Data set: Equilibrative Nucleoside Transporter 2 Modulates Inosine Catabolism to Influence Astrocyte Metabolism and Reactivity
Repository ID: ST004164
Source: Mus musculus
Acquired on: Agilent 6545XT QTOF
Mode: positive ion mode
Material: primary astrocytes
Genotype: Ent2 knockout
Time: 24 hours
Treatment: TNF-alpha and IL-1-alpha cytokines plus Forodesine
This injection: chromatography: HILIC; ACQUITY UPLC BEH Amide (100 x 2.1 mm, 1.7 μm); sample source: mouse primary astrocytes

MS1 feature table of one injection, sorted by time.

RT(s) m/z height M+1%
7 153.139 3.2e2 -
9 137.097 3.5e2 -
9 109.064 3.0e2 -
9 100.085 3.5e2 -
10 127.075 3.2e2 -
11 81.913 3.0e2 -
11 155.070 2.7e2 -
11 146.926 3.9e2 -
11 82.065 3.6e2 -
12 126.022 3.8e2 -
13 112.076 3.0e2 -
13 155.107 3.3e2 -
13 157.086 3.2e2 -
13 123.116 2.8e2 -
14 107.086 2.8e2 -
14 70.065 3.9e2 -
15 118.122 3.1e2 -
15 139.095 3.4e2 -
15 195.138 3.3e2 -
16 181.124 4.3e2 -
17 85.065 3.2e2 -
18 306.857 3.3e2 -
19 153.138 3.8e2 -
19 79.054 3.5e2 -
19 141.091 2.6e2 -
20 158.996 3.0e2 -
20 74.096 4.3e2 -
20 78.956 3.2e2 -
20 251.982 3.1e2 -
20 142.122 3.0e2 -
21 266.865 3.7e2 -
21 139.095 3.3e2 -
22 55.054 3.6e2 -
23 137.097 3.6e2 -
24 84.996 2.9e2 -
24 169.133 2.5e2 -
24 127.075 3.8e2 -
24 184.180 2.4e2 -
25 122.096 3.6e2 -
26 262.981 3.6e2 -
